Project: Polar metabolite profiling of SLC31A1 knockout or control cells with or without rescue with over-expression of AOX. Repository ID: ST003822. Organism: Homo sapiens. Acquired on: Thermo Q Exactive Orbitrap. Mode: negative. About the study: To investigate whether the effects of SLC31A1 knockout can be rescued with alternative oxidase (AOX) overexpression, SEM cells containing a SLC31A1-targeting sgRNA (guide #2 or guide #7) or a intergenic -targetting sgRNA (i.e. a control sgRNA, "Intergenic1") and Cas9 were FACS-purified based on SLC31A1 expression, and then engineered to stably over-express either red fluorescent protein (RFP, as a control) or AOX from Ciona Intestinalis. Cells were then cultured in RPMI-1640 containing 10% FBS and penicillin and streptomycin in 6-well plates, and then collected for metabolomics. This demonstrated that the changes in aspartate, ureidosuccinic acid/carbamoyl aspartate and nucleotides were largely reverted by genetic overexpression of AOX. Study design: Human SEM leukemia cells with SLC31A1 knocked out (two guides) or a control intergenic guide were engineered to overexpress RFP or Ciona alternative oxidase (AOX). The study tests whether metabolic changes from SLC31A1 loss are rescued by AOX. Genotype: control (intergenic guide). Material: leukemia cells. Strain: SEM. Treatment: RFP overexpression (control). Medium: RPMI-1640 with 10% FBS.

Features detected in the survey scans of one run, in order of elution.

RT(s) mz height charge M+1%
567 248.974 2.3e5 - -
567 350.074 1.6e5 - -
567 505.144 1.5e5 - -
567 338.074 1.1e5 - -
567 539.126 7.5e4 - -
567 227.961 7.4e4 - -
567 415.052 6.5e4 - -
568 534.123 7.5e5 - -
568 130.051 4.4e5 - -
568 401.017 3.0e5 - -
568 229.959 1.5e5 - -
568 121.041 1.5e5 - -
568 174.999 1.4e5 - -
568 367.090 1.2e5 - -
568 246.063 9.4e4 - -
568 225.053 6.8e4 - -
568 573.148 6.7e4 - -
568 413.067 6.6e4 - -
569 346.062 7.1e4 - -
570 205.036 3.7e5 - -
570 154.028 3.5e5 - -
570 201.041 3.1e5 - -
570 329.113 2.9e5 1 5
570 128.007 1.5e5 - -
570 153.990 1.4e5 - -
570 439.111 1.1e5 - -
571 78.959 8.7e5 - -
571 121.030 6.0e5 - -
571 152.012 3.3e5 - -
571 225.065 3.1e5 - -
571 95.962 2.3e5 - -
571 283.067 1.8e5 - -
571 228.065 1.6e5 - -
571 118.051 1.5e5 - -
571 220.033 1.3e5 - -
571 87.045 9.0e4 - -
571 223.046 9.0e4 - -
571 231.015 8.5e4 - -
571 688.215 8.2e4 - -
572 477.070 2.3e5 1 10
573 550.118 7.0e5 1 24
573 218.036 3.8e5 - -
573 280.036 2.5e5 - -
573 242.080 2.4e5 - -
573 358.092 2.3e5 - -
573 733.188 1.7e5 - -
573 144.030 1.0e5 - -
573 101.061 9.3e4 - -
573 153.067 8.2e4 - -
573 427.127 6.7e4 - -
574 374.086 6.6e5 1 18
574 689.129 7.3e4 - -
574 137.041 8.7e5 - -
574 122.985 4.8e5 - -
574 100.040 3.9e5 - -
574 197.978 1.7e5 - -
574 381.105 1.4e5 - -
574 151.051 1.0e5 - -
574 286.051 8.7e4 - -
574 412.065 8.1e4 - -
575 247.094 1.5e5 - -
575 260.071 6.7e4 - -
576 307.065 7.9e5 1 8
576 686.126 7.3e5 1 23
576 393.068 2.8e5 - -
576 433.081 2.2e5 - -
576 167.035 2.0e5 - -
576 300.050 1.7e5 - -
576 508.055 1.5e5 - -
576 88.040 1.5e5 - -
576 118.999 1.4e5 - -
576 120.999 1.4e5 - -
576 200.986 1.3e5 - -
576 135.986 1.1e5 - -
576 153.946 9.2e4 - -
576 154.995 9.1e4 - -
576 131.083 8.7e4 - -
576 179.046 8.2e4 - -
576 243.051 6.7e4 - -
577 335.043 5.9e5 1 13
577 334.047 1.4e5 - -
577 337.059 1.0e5 - -
577 319.031 1.1e6 - -
577 267.072 7.5e5 1 9
577 249.062 5.8e5 - -
577 251.024 4.9e5 - -
577 319.079 3.4e5 - -
577 201.982 2.3e5 - -
577 219.176 1.9e5 - -
577 153.990 1.7e5 - -
577 213.002 1.6e5 - -
577 154.002 1.5e5 - -
577 525.037 1.3e5 - -
577 432.082 1.1e5 - -
577 161.046 1.0e5 - -
577 154.048 9.7e4 - -
577 749.184 8.9e4 - -
577 197.057 8.5e4 - -
577 297.083 7.5e4 - -
577 226.084 7.4e4 - -
577 226.049 6.7e4 - -
578 431.077 1.6e5 - -
578 568.131 1.2e5 - -
579 98.025 2.9e5 - -
579 154.004 1.9e5 - -
579 475.067 1.3e5 - -
579 156.001 1.2e5 - -
579 129.092 7.6e4 - -
580 507.062 3.6e5 - -
580 189.052 3.5e5 - -
580 274.057 3.1e5 1 14
580 353.073 2.6e5 1 22
580 495.080 2.3e5 1 26
580 331.049 2.2e5 - -
580 189.041 1.9e5 - -
580 174.963 1.8e5 - -
580 320.035 1.5e5 - -
580 149.046 1.4e5 - -
580 155.035 1.2e5 - -
580 166.055 1.2e5 - -
580 405.085 1.2e5 - -
580 301.069 1.1e5 - -
580 297.025 7.5e4 - -
580 182.999 7.3e4 - -
580 390.105 7.1e4 - -
580 292.087 7.1e4 - -
581 359.063 4.0e5 - -
581 395.085 2.8e5 1 21
581 487.095 2.2e5 - -
581 469.085 1.3e5 1 16
582 193.036 1.2e6 1 10
582 221.031 3.1e5 - -
582 566.115 2.4e5 1 27
582 212.003 1.3e5 - -
582 112.004 1.2e5 - -
582 336.105 1.1e5 - -
582 675.075 8.5e4 1 22
583 219.051 6.6e5 - -
583 157.087 2.0e5 - -
583 156.996 9.3e4 - -
583 413.058 9.2e4 - -
583 250.065 7.7e4 - -
584 363.035 4.7e5 1 10
584 248.078 1.4e5 - -
585 584.125 2.2e5 - -
585 529.085 1.3e5 - -
585 200.998 1.2e5 - -
585 411.079 9.7e4 - -
585 382.081 8.7e4 - -
585 107.999 8.2e4 - -
585 433.062 7.6e4 - -
585 99.020 6.5e4 - -
586 275.041 1.3e6 - -
586 381.048 6.9e5 - -
586 228.052 4.4e5 - -
586 353.054 2.7e5 - -
586 127.999 2.5e5 - -
586 337.078 2.0e5 - -
586 154.003 1.5e5 - -
586 230.067 1.4e5 - -
586 355.053 1.3e5 - -
586 307.048 1.1e5 - -
586 229.012 1.0e5 - -
586 371.047 1.0e5 - -
586 257.030 9.3e4 - -
586 362.042 8.6e4 - -
586 352.058 8.5e4 - -
586 336.047 7.9e4 - -
586 230.986 7.8e4 - -
586 465.089 6.5e4 - -
588 119.035 5.9e5 - -
588 390.037 5.4e5 - -
588 193.024 4.8e5 - -
588 425.004 4.0e5 - -
588 131.024 2.2e5 - -
588 191.011 2.1e5 - -
588 217.016 1.9e5 - -
588 276.045 1.7e5 - -
588 801.120 1.4e5 - -
588 377.017 1.3e5 - -
588 511.074 1.2e5 - -
588 135.945 1.2e5 - -
588 139.004 1.0e5 - -
588 397.044 9.0e4 - -
588 360.067 8.3e4 - -
588 429.089 8.3e4 - -
588 427.109 7.7e4 - -
588 101.061 7.4e4 - -
588 259.023 7.3e4 - -
588 350.037 7.3e4 - -
588 271.105 6.7e4 - -
589 410.047 7.0e5 - -
589 365.054 1.9e5 - -
589 380.052 1.4e5 - -
589 523.074 1.0e5 - -
589 446.075 9.7e4 - -
589 71.014 6.8e5 - -
589 91.022 4.5e5 - -
589 149.034 3.7e5 - -
589 217.036 3.5e5 - -
